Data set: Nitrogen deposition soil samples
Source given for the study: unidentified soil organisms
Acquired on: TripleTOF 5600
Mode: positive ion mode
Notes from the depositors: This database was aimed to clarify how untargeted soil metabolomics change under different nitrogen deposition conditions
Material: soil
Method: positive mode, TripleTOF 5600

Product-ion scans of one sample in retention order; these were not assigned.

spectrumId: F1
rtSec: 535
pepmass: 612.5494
moz: [282.2781, 265.2543, 247.2436, 331.2746, 559.4456, 330.2768, 149.1336, 97.1022, 313.2717, 125.0959, 147.0802, 123.1159, 151.1463, 191.1836, 177.1608, 330.3012, 313.2637, 133.0628, 111.0820, 107.0856, 95.0846, 163.0783, 161.1330, 339.2791, 81.0707, 83.0871, 111.1184, 109.1017]
intensity: [999, 179, 154, 132, 84, 74, 56, 52, 42, 42, 35, 34, 33, 33, 31, 31, 30, 29, 28, 28, 26, 26, 26, 25, 24, 22, 21, 21]

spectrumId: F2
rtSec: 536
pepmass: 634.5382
moz: [353.2659, 304.2628, 353.1357, 634.5371, 227.1273, 282.2746, 335.2973, 293.2062]
intensity: [999, 168, 80, 75, 39, 37, 27, 25]

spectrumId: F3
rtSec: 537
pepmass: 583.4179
moz: [583.4203, 302.2505, 302.1429, 301.7668, 301.1357, 283.2801, 171.1139, 341.1021, 304.2598, 235.1443, 95.0852, 159.1158, 302.2736, 301.1230, 566.4066, 417.3098, 93.0665, 81.0710, 284.2545, 125.1024, 97.0634, 69.0716, 263.1817, 183.1314]
intensity: [999, 152, 139, 78, 65, 59, 42, 37, 35, 31, 29, 28, 26, 26, 24, 20, 19, 18, 17, 17, 15, 8, 8, 7]

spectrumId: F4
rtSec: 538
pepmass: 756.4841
moz: [282.2755, 265.2539, 163.0756, 457.2050, 121.1010, 724.6146, 247.2454, 163.1409, 107.0483, 189.0901, 456.3695, 738.6239, 135.1183, 171.0834, 295.1262, 475.2088, 721.5393, 399.1663, 177.0966, 145.0644, 277.1295, 275.0947, 721.5855, 159.0843, 69.0710, 149.1332]
intensity: [999, 169, 148, 133, 110, 89, 78, 74, 69, 57, 53, 45, 43, 43, 43, 36, 33, 33, 33, 30, 28, 28, 22, 21, 21, 20]

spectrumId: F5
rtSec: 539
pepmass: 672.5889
moz: [355.2996, 282.2802, 117.0688, 637.4302, 281.2501, 291.2647, 247.2434, 373.3104, 181.0821, 173.1340, 131.0844, 391.2094, 337.3040, 91.0568, 391.2904, 119.0858, 337.2913, 121.1022, 109.1006, 107.0835, 655.5257, 93.0720, 453.3424, 191.1788, 240.2604, 391.3365, 133.1011, 163.0705]
intensity: [999, 284, 185, 180, 110, 103, 95, 79, 73, 72, 65, 65, 60, 55, 54, 54, 50, 48, 43, 42, 42, 40, 35, 34, 34, 32, 32, 31]

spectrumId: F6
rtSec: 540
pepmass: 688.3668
moz: [671.3441, 105.0700, 431.2307, 551.2870, 285.1726, 549.2662, 688.3705, 405.1807, 652.5872, 203.0890, 483.1817, 111.0456, 413.2183, 395.2028, 549.2919, 511.2488, 119.0505, 271.1408, 407.2868, 403.2222, 388.3448, 671.3755, 245.1015, 391.1854, 672.3707, 411.2019, 329.1311, 171.0485]
intensity: [999, 806, 751, 564, 421, 307, 242, 198, 182, 157, 144, 138, 133, 130, 125, 121, 110, 108, 96, 96, 94, 92, 84, 82, 77, 66, 65, 62]

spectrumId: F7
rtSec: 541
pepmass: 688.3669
moz: [671.3294, 105.0709, 431.2269, 551.2848, 652.5882, 549.2688, 285.1752, 670.5916, 511.2443, 371.3193, 185.0940, 253.1245, 385.3212, 511.2573, 245.1009, 403.2007, 282.2817, 413.2220, 129.0545, 203.0897, 219.0854, 652.6143, 411.1894, 121.0150, 395.2120, 111.0449, 247.0856, 483.1970]
intensity: [999, 591, 437, 386, 355, 317, 310, 133, 93, 83, 80, 75, 73, 71, 67, 67, 66, 64, 62, 59, 52, 50, 48, 47, 47, 44, 43, 43]

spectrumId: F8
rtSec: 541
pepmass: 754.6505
moz: [455.3731, 437.3629, 282.2792, 381.3333, 363.3248, 737.5457, 473.3746, 437.4008, 247.2367, 456.3831, 265.2502, 719.4790]
intensity: [999, 371, 176, 90, 80, 64, 59, 39, 37, 25, 25, 23]

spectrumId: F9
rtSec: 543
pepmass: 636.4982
moz: [636.5021, 270.2844, 177.0540, 618.4365, 352.2548, 84.0811, 299.2085, 619.4247, 618.4698, 601.4229, 297.1135, 257.2072, 228.1731, 296.3021, 601.4905, 95.0845, 145.0259, 505.4196, 109.1022, 282.2830, 178.0562]
intensity: [999, 337, 128, 128, 120, 117, 111, 96, 96, 94, 88, 82, 77, 66, 63, 50, 31, 29, 27, 22, 17]

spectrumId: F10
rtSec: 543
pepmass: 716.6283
moz: [663.5775, 699.5909, 681.5862, 384.3232, 399.3343, 401.3455, 382.3051, 681.6151, 681.4438, 699.6364, 698.5417, 401.3620, 105.0686, 699.0439, 671.3311, 381.3925, 698.4969, 365.2763, 645.6224, 639.5750, 353.2828, 400.3317, 381.3755, 91.0550, 664.5887]
intensity: [999, 628, 280, 230, 214, 149, 137, 97, 81, 71, 66, 58, 49, 44, 43, 40, 33, 32, 31, 31, 31, 25, 24, 24, 21]

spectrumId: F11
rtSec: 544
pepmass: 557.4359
moz: [539.4308, 483.3992, 313.2715, 278.2123, 409.3802, 109.1051, 91.0527, 83.0851, 123.1200, 81.0726, 177.0859, 522.3373, 483.3849, 71.0876, 93.0713, 67.0563]
intensity: [999, 501, 406, 383, 348, 240, 219, 209, 191, 155, 153, 131, 126, 97, 55, 47]

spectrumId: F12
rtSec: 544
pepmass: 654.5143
moz: [637.4839, 619.4564, 379.3318, 282.2796, 282.2701, 133.0658, 619.3903, 619.4430, 231.1743, 173.1310, 189.0892, 213.1622, 325.1493, 105.0704, 609.4786, 147.0810, 117.0706, 80.0493, 231.1600, 177.0586, 170.1196, 163.0756]
intensity: [999, 353, 294, 269, 175, 174, 141, 141, 101, 99, 78, 69, 68, 58, 47, 46, 41, 34, 29, 25, 25, 24]

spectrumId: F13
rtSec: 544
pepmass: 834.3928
moz: [834.4002, 557.2112, 785.3505, 767.3316, 785.3254, 767.3571, 785.3836, 799.5829, 781.5333, 319.2421, 445.1242, 767.2897, 817.6027, 193.1262, 717.2766, 305.2112, 638.4268, 153.0880, 125.0955, 211.1354, 202.9710, 197.1303, 171.0955, 373.1821, 799.4757, 107.0830, 335.2188]
intensity: [999, 568, 323, 212, 166, 145, 137, 89, 78, 63, 59, 58, 40, 39, 38, 37, 35, 35, 31, 31, 30, 29, 27, 27, 20, 14, 13]

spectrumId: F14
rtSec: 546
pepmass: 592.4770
moz: [557.4399, 483.4009, 465.3925, 409.3685, 539.4351, 391.3535, 373.3593, 558.4084, 557.3885, 334.2477, 539.4112, 363.3635, 556.4471, 97.1003, 95.0861, 373.3440, 81.0681, 71.0863, 109.1035, 83.0837]
intensity: [999, 294, 268, 165, 129, 88, 43, 40, 39, 30, 29, 26, 26, 26, 23, 21, 21, 21, 20, 20]

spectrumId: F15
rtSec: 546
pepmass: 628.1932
moz: [355.0683, 371.0994, 266.9983, 281.0506, 341.0171, 223.0635, 445.1176, 429.0898, 207.0325, 73.0478, 297.0808, 147.0666, 593.1558]
intensity: [999, 652, 341, 272, 253, 235, 168, 144, 96, 80, 71, 27, 21]

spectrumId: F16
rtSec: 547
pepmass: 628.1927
moz: [355.0681, 371.0980, 266.9985, 223.0623, 281.0497, 341.0157, 429.0828, 445.1160, 207.0333, 297.0808, 73.0475, 593.1658, 593.4695, 147.0667, 285.0074, 324.9915, 372.0905]
intensity: [999, 762, 363, 309, 282, 188, 167, 166, 108, 88, 82, 30, 27, 23, 21, 21, 20]

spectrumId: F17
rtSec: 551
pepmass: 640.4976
moz: [623.4646, 203.1398, 421.3444, 393.3484, 510.3849, 605.4699, 439.3517, 86.0973, 510.4113, 185.1269, 604.4418, 95.0842, 438.3660, 132.1017, 163.1495, 353.2721, 605.4361, 587.4862, 157.1362, 243.2068, 623.4965, 511.3797, 80.0516, 93.0734, 279.2311, 69.0717, 81.0730, 157.1238]
intensity: [999, 901, 781, 616, 438, 398, 258, 239, 190, 141, 127, 126, 108, 104, 99, 97, 96, 94, 81, 81, 65, 59, 52, 50, 43, 43, 35, 32]

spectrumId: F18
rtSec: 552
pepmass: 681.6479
moz: [645.6232, 681.6443, 381.3818, 663.6321, 364.3559, 100.1125]
intensity: [999, 385, 364, 255, 128, 54]

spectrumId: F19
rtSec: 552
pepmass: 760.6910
moz: [665.5967, 701.6194, 384.3273, 401.3532, 683.6048, 760.6826, 355.2976, 666.5931, 367.2930, 702.6347]
intensity: [999, 463, 426, 373, 140, 106, 34, 30, 28, 21]

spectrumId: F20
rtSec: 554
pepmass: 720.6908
moz: [667.6027, 703.6249, 385.3298, 685.6130, 402.3571, 386.3331, 403.3603, 384.3272, 401.3528, 665.5959, 666.6002, 356.3055]
intensity: [999, 432, 228, 203, 190, 174, 150, 97, 72, 37, 35, 25]

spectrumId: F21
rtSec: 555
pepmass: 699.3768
moz: [681.5926, 663.5685, 663.5881, 384.3287, 681.4833, 663.6195, 365.2823, 401.3542, 681.5460, 105.0712, 401.3281, 399.3527, 663.5049, 147.0794, 119.0845, 79.0511]
intensity: [999, 567, 567, 554, 421, 416, 344, 280, 211, 184, 162, 161, 104, 98, 88, 36]

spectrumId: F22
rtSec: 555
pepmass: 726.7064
moz: [645.6237, 681.6432, 381.3820, 663.6373, 663.6100, 364.3594, 663.6708, 100.1133, 690.5804, 645.5102, 708.5604]
intensity: [999, 812, 300, 174, 102, 91, 44, 40, 40, 30, 22]

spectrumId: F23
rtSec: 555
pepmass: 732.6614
moz: [665.5864, 726.6124, 384.3242, 401.3512, 701.6154, 381.3777, 683.6016, 701.6401, 665.6179, 645.5994, 697.4865, 381.3980, 401.3296, 645.6257, 679.5600, 665.5662, 355.3004, 364.3768, 726.6440, 714.5262, 701.5854, 353.2905, 100.1126, 364.3413, 105.0743, 401.3715, 665.5521, 355.2924]
intensity: [999, 381, 325, 317, 265, 263, 253, 192, 178, 158, 128, 108, 97, 97, 72, 71, 65, 59, 56, 55, 55, 52, 42, 40, 28, 28, 27, 26]

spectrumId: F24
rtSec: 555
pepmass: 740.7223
moz: [645.6284, 681.6519, 663.6303, 381.3811, 364.3629, 663.6624, 646.6464, 682.6494, 384.3418]
intensity: [999, 873, 254, 175, 91, 81, 41, 38, 25]

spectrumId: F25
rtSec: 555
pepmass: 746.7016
moz: [665.5962, 701.6182, 384.3282, 401.3540, 683.6013, 355.2994, 645.6423, 683.5628, 702.6147, 666.5949, 367.3042]
intensity: [999, 459, 409, 336, 136, 46, 35, 24, 21, 21, 20]

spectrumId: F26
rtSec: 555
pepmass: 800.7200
moz: [665.5964, 701.6088, 384.3271, 401.3481, 800.7272, 683.5906, 384.3102, 367.2899, 683.6147, 355.3205, 765.5185, 201.1637, 105.0714, 100.1138, 402.3531, 702.6204, 701.6586, 693.5956, 131.0899, 355.3016, 765.5822, 755.5325, 159.1136]
intensity: [999, 480, 442, 400, 247, 142, 134, 72, 62, 54, 52, 50, 48, 40, 38, 38, 37, 37, 27, 27, 26, 26, 24]

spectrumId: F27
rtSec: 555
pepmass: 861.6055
moz: [715.5486, 679.5279, 598.4272, 861.6094, 240.1617, 679.5054, 598.4030, 384.3159, 697.5573, 321.2667, 118.1246, 715.5080, 715.5764, 118.1193, 665.6022]
intensity: [999, 673, 615, 360, 349, 320, 300, 160, 144, 98, 74, 73, 73, 44, 35]

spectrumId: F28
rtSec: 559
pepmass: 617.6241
moz: [333.2957, 332.2895, 334.2950, 310.3146, 135.1147, 308.2792, 308.2983, 321.2958, 291.2616, 284.2940, 273.1831, 93.0683, 599.4909, 95.0915]
intensity: [999, 402, 346, 161, 142, 134, 120, 82, 78, 77, 76, 66, 37, 30]

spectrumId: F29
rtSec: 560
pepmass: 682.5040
moz: [646.6280, 664.6431, 382.3840, 381.3846, 365.3567, 100.1127, 364.3568, 310.3082, 373.1899]
intensity: [999, 316, 193, 126, 68, 44, 43, 36, 22]

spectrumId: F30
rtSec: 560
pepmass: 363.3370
moz: [80.0509, 186.1327, 186.1209, 146.0991, 144.0798, 117.0683]
intensity: [999, 187, 134, 100, 92, 36]

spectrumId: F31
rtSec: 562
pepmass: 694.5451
moz: [677.5225, 231.1704, 447.3569, 564.4337, 419.3632, 86.0975, 649.5240, 465.3680, 344.2534, 310.3143, 411.3752, 546.4260, 311.3122, 413.2617, 658.5228, 367.3377, 518.4266, 578.4418, 185.1651, 659.5176, 411.2602, 213.1593, 411.3261, 411.3958, 83.0857, 72.0834, 676.4786, 93.0695]
intensity: [999, 346, 331, 295, 230, 182, 137, 123, 92, 69, 66, 60, 57, 56, 55, 54, 53, 50, 49, 43, 40, 37, 34, 34, 33, 33, 30, 30]

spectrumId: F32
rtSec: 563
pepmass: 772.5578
moz: [655.4550, 772.5490, 705.4856, 710.5237, 445.3820, 737.5284, 719.5319, 227.1620, 195.1390, 481.3208, 463.3810, 462.3641, 669.4218, 637.4327, 463.3438, 755.5559, 687.4883, 623.4343, 737.4876, 463.3182, 462.3739, 461.3108, 719.5642, 655.4037, 399.2495, 149.1296, 593.4273, 310.3042]
intensity: [999, 938, 255, 137, 104, 103, 102, 94, 90, 88, 77, 77, 69, 68, 58, 55, 53, 50, 48, 48, 48, 48, 48, 46, 45, 44, 43, 43]

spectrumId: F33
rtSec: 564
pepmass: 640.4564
moz: [310.3127, 275.2707, 587.4583, 283.2618, 605.4709, 133.0647, 284.2865, 153.1268, 605.4413, 161.1315, 265.2490, 177.0575, 163.1467, 235.0717, 69.0719, 145.0656, 109.1013]
intensity: [999, 342, 310, 265, 145, 113, 99, 97, 97, 75, 64, 52, 50, 30, 24, 24, 21]

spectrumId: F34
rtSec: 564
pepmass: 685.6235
moz: [667.6069, 386.3402, 403.3681, 384.3221, 401.3488, 649.6256, 105.0696, 685.6259, 402.3451, 667.5274, 668.5981, 385.3512, 424.3649]
intensity: [999, 479, 304, 247, 197, 55, 50, 49, 41, 39, 26, 23, 21]

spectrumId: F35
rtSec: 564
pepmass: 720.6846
moz: [667.6080, 703.6243, 685.6074, 402.3588, 385.3304, 411.3821, 386.3358, 384.3258, 403.3606, 401.3544, 665.5934, 668.5792, 666.5922, 385.3531, 375.3668, 375.3553, 310.3048, 393.3831, 393.3647, 702.6257, 685.6708, 667.6480, 356.3018, 410.4031, 702.6476]
intensity: [999, 343, 219, 173, 173, 171, 143, 138, 132, 96, 95, 47, 42, 41, 38, 34, 33, 32, 28, 24, 23, 23, 22, 22, 22]

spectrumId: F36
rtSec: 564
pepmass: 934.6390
moz: [934.6332, 749.4243, 527.2983, 693.3542, 637.2955, 731.4093, 415.1746, 581.2325, 675.3493, 471.2329, 563.2272, 619.2883, 583.3628, 805.4938, 639.4168, 805.4640, 899.6135, 861.5347, 843.5071, 843.5369, 639.4503, 787.4586, 619.2409, 899.5743, 675.3903, 843.5919, 787.5126, 861.5541]
intensity: [999, 442, 419, 314, 291, 233, 227, 206, 167, 158, 118, 109, 97, 67, 67, 64, 36, 33, 33, 31, 27, 25, 22, 21, 19, 17, 17, 16]

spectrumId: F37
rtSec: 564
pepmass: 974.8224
moz: [665.5112, 245.1852, 619.2827, 421.3482, 552.4288, 415.1689, 439.3566, 471.2454, 693.3592, 731.4265, 787.4532, 527.3050, 563.2234, 527.2892, 731.3834, 666.5028, 358.2637, 637.3262, 637.5126, 939.6212, 421.3268, 675.3394, 358.2704, 86.0955]
intensity: [999, 309, 215, 213, 170, 168, 127, 102, 93, 85, 83, 77, 61, 59, 48, 46, 41, 40, 40, 36, 32, 31, 22, 22]

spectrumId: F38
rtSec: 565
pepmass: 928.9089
moz: [310.3100, 619.6068, 293.2831, 275.2695]
intensity: [999, 361, 106, 29]

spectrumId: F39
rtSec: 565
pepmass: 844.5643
moz: [844.5685, 687.4958, 325.1440, 177.0933, 163.0764, 269.1123, 256.2699, 251.1003, 724.5916, 91.0527, 133.0641, 213.0874, 309.1526, 307.1393, 409.1827, 117.0927]
intensity: [999, 280, 171, 142, 121, 78, 76, 75, 64, 57, 55, 52, 42, 42, 24, 13]

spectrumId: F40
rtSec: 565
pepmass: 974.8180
moz: [665.5170, 245.1854, 552.4335, 421.3448, 439.3579, 358.2634, 665.4634, 637.5314, 227.1824, 664.4876, 86.0980, 524.4325, 199.1751, 358.2816]
intensity: [999, 280, 232, 106, 93, 56, 42, 41, 39, 39, 37, 28, 26, 21]

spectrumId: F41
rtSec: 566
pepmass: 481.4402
moz: [155.1068, 172.1308, 109.1014, 463.4568, 81.0710, 463.4254, 95.0898, 67.0524, 135.1145, 83.0877, 119.0919, 464.4019, 71.0530, 123.1152, 93.0665, 69.0713]
intensity: [999, 834, 446, 430, 214, 165, 131, 117, 111, 105, 84, 83, 65, 64, 37, 24]

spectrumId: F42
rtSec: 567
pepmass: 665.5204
moz: [647.6424, 665.5111, 245.1859, 421.3417, 384.3238, 86.0968, 401.3536, 393.3477, 552.4368, 381.3825, 383.3977, 439.3516, 647.5230, 199.1814, 355.3009, 358.2665, 227.1748, 438.3759, 534.4302, 366.3747, 427.2874, 435.3631, 308.2609, 367.2972, 100.1115, 131.0864, 105.0689, 231.1692]
intensity: [999, 819, 491, 442, 410, 360, 298, 278, 272, 182, 178, 148, 108, 97, 91, 89, 80, 62, 59, 58, 58, 53, 52, 48, 46, 46, 41, 40]

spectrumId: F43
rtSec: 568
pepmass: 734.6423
moz: [425.3416, 681.5923, 341.3080, 401.3559, 681.6216, 417.3587, 359.3110, 734.6444, 717.6185, 425.3899, 717.6420, 699.4575, 389.3757, 717.5956, 435.3463, 399.3356, 699.5928, 663.5668, 663.5933, 372.3317, 280.2639, 157.1059, 407.3192, 125.0954, 393.3350, 310.3109, 285.2746, 253.1995]
intensity: [999, 576, 535, 406, 368, 360, 267, 239, 236, 218, 189, 187, 174, 165, 147, 141, 140, 136, 136, 136, 133, 110, 107, 79, 70, 62, 60, 56]

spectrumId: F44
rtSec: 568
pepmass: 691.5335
moz: [245.1857, 691.5428, 382.3013, 381.2944, 578.4466, 447.3517, 419.3618, 86.0970, 638.5762, 332.2896, 333.2930, 199.1813, 358.2628, 656.5291, 656.5724, 674.4354, 673.4637, 560.4472, 465.3873, 227.1707, 301.1347, 132.1020, 413.2830, 382.2798, 200.1612, 663.5415, 550.4707, 465.3446]
intensity: [999, 967, 769, 756, 711, 639, 590, 430, 321, 244, 206, 179, 160, 145, 145, 110, 110, 100, 91, 85, 73, 65, 57, 55, 40, 36, 33, 30]

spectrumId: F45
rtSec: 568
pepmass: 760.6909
moz: [665.5975, 701.6192, 384.3283, 401.3514, 683.6154, 760.6935, 702.6610, 725.4854, 433.4094, 742.5541, 666.5994, 693.6349, 706.5056, 725.5253, 729.6524, 451.3155]
intensity: [999, 459, 319, 279, 155, 82, 40, 37, 36, 32, 30, 28, 26, 25, 24, 23]

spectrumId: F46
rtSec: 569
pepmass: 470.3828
moz: [255.1947, 435.3509, 80.0518, 81.0743, 121.0996, 453.3478, 107.0844, 83.0865, 111.0834, 435.3760, 435.4017, 435.4276, 95.0845, 149.0182, 133.0848, 122.0995, 55.0562, 99.0813, 97.1025, 181.1573, 175.1197, 71.0906, 67.0576]
intensity: [999, 425, 231, 112, 110, 107, 103, 102, 79, 78, 70, 52, 49, 41, 39, 37, 34, 33, 25, 22, 22, 21, 21]

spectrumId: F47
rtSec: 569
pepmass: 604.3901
moz: [263.1665, 207.1018, 177.1278, 310.3155, 475.2441, 87.0457, 551.4646, 177.1379, 231.1933, 453.3707, 95.0942, 69.0705, 275.2729, 181.0874, 80.0529, 310.2919, 163.0753]
intensity: [999, 727, 702, 696, 337, 216, 207, 161, 134, 94, 86, 73, 73, 59, 59, 58, 42]

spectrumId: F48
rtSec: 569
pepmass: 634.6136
moz: [310.3077, 293.2831, 617.4250, 275.2708, 177.1261, 617.4434, 325.3388, 616.4703, 427.3520, 97.1014, 125.0965, 95.0859, 135.1158, 83.0885, 599.4200, 128.1067, 177.0568]
intensity: [999, 165, 151, 124, 66, 62, 60, 55, 46, 38, 37, 32, 32, 30, 27, 25, 22]

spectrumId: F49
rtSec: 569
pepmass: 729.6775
moz: [693.6284, 412.3577, 384.3262, 401.3533, 429.3824, 711.6415, 383.3329, 355.3009, 131.0851, 694.6350, 105.0699]
intensity: [999, 280, 242, 216, 191, 185, 35, 28, 28, 22, 21]

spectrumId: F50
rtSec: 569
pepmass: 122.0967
moz: [122.0947, 79.0540, 106.0651, 77.0390, 107.0739, 120.0814, 53.0401, 92.0513, 51.0256, 78.0357, 65.0415, 94.0660, 80.0490, 81.0691, 80.0588, 41.0408, 66.0434, 105.0667, 67.0541, 93.0716, 89.0413, 81.0565, 67.0414, 93.0571]
intensity: [999, 414, 413, 366, 164, 149, 80, 54, 52, 48, 44, 41, 40, 38, 34, 32, 31, 29, 27, 20, 18, 13, 12, 9]

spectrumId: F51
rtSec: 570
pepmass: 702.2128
moz: [666.5992, 385.3292, 402.3574, 684.6100, 384.3283, 401.3529, 355.0701, 371.0999, 341.0201, 665.5903, 429.0909, 445.1185, 281.0480, 356.3027, 267.0007, 667.6107, 355.2977, 223.0624, 105.0705, 683.6063]
intensity: [999, 392, 218, 192, 174, 132, 104, 74, 72, 61, 53, 52, 49, 32, 29, 26, 26, 24, 23, 21]
